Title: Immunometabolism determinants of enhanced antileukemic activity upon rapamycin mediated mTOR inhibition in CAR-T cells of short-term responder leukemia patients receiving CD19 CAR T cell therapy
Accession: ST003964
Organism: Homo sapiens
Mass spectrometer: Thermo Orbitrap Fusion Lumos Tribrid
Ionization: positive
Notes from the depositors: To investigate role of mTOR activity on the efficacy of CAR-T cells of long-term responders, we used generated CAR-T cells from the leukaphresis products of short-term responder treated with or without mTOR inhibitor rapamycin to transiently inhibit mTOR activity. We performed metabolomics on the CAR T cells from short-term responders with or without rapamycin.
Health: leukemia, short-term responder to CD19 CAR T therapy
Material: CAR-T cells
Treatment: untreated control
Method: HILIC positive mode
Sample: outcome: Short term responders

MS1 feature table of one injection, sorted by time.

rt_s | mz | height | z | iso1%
423 | 178.0711 | 1.1e6 | - | -
423 | 88.0756 | 9.5e5 | - | -
423 | 127.0866 | 5.2e5 | - | -
423 | 731.6058 | 3.7e5 | 1 | 51
423 | 196.1444 | 3.4e5 | - | -
423 | 78.1747 | 2.2e5 | - | -
423 | 166.0723 | 2.1e5 | - | -
423 | 106.0692 | 1.5e5 | - | -
423 | 546.4879 | 1.5e5 | - | -
423 | 401.2070 | 1.4e5 | - | -
424 | 202.2165 | 9.4e5 | - | -
424 | 115.0866 | 5.4e5 | - | -
424 | 701.5589 | 4.6e5 | 1 | 51
424 | 170.1288 | 3.4e5 | - | -
424 | 145.0971 | 2.7e5 | - | -
424 | 106.0650 | 1.9e5 | - | -
424 | 144.9887 | 1.5e5 | - | -
424 | 102.1307 | 5.3e5 | - | -
424 | 182.1652 | 4.2e5 | - | -
424 | 122.0812 | 2.4e5 | - | -
424 | 75.0553 | 1.9e5 | - | -
425 | 156.1131 | 6.4e5 | - | -
425 | 74.0983 | 2.4e5 | - | -
425 | 197.1648 | 1.6e5 | - | -
426 | 664.4904 | 1.6e5 | - | -
426 | 106.0651 | 1.5e5 | - | -
427 | 164.0567 | 1.9e5 | - | -
427 | 86.0964 | 9.7e5 | - | -
428 | 81.0447 | 7.9e5 | - | -
428 | 187.9569 | 1.4e5 | - | -
428 | 550.6286 | 4.6e5 | - | -
429 | 88.0505 | 8.2e5 | - | -
429 | 137.0985 | 1.5e5 | - | -
430 | 232.9983 | 5.0e5 | - | -
430 | 333.3347 | 1.5e5 | - | -
430 | 124.0869 | 1.4e6 | - | -
431 | 140.0019 | 9.4e5 | - | -
431 | 88.0756 | 4.3e5 | - | -
432 | 136.0950 | 1.7e6 | - | -
432 | 197.0008 | 1.4e5 | - | -
432 | 502.2927 | 1.4e5 | - | -
433 | 95.0603 | 4.3e5 | - | -
435 | 119.1260 | 6.3e5 | - | -
435 | 676.5465 | 3.0e5 | - | -
436 | 139.1230 | 6.9e5 | - | -
436 | 690.5627 | 1.5e5 | - | -
437 | 124.0869 | 1.3e6 | - | -
437 | 675.5432 | 8.4e5 | - | -
437 | 761.6275 | 1.6e5 | - | -
437 | 136.0950 | 1.6e6 | - | -
437 | 88.0757 | 4.7e5 | - | -
440 | 124.0869 | 9.9e5 | - | -
440 | 202.0003 | 1.9e5 | - | -
440 | 86.0964 | 1.5e6 | - | -
440 | 88.0505 | 8.9e5 | - | -
440 | 119.1260 | 6.9e5 | - | -
440 | 241.0967 | 2.3e5 | - | -
440 | 537.8789 | 2.0e5 | - | -
440 | 183.0616 | 1.4e5 | - | -
441 | 124.0869 | 9.5e5 | - | -
442 | 163.9684 | 9.9e5 | 1 | 6
442 | 81.0447 | 7.9e5 | - | -
442 | 214.9876 | 5.3e5 | - | -
442 | 86.0600 | 5.0e5 | - | -
443 | 721.5064 | 6.2e5 | 1 | 51
443 | 167.9641 | 4.0e5 | - | -
443 | 95.0604 | 3.8e5 | - | -
443 | 208.9907 | 3.5e5 | - | -
444 | 157.9746 | 6.0e5 | - | -
444 | 256.3000 | 4.6e5 | - | -
444 | 165.9653 | 5.8e5 | - | -
444 | 201.9757 | 3.5e5 | - | -
445 | 204.9949 | 8.3e5 | 1 | 7
445 | 165.0509 | 5.7e5 | - | -
445 | 203.9955 | 1.8e5 | - | -
445 | 139.9879 | 7.8e5 | - | -
445 | 187.2250 | 3.3e5 | - | -
445 | 199.9990 | 1.5e5 | - | -
446 | 103.9553 | 2.2e5 | - | -
446 | 155.9742 | 1.5e5 | - | -
447 | 184.0030 | 4.1e5 | - | -
447 | 141.9834 | 3.2e5 | - | -
447 | 235.2382 | 1.5e5 | - | -
447 | 175.9853 | 1.5e5 | - | -
447 | 162.9689 | 2.7e5 | - | -
447 | 202.9942 | 2.3e5 | - | -
447 | 154.0050 | 1.5e5 | - | -
447 | 343.2956 | 1.4e5 | - | -
448 | 175.0012 | 2.6e5 | - | -
448 | 119.1260 | 6.3e5 | - | -
448 | 200.0046 | 2.7e5 | - | -
448 | 159.9700 | 2.5e5 | - | -
449 | 203.9712 | 1.3e5 | - | -
449 | 102.1317 | 1.3e5 | - | -
450 | 216.0278 | 5.5e5 | - | -
451 | 117.1135 | 2.4e5 | - | -
451 | 240.0469 | 1.6e5 | - | -
451 | 238.0488 | 3.3e5 | - | -
452 | 218.0233 | 2.3e5 | - | -
452 | 197.0332 | 1.9e5 | - | -
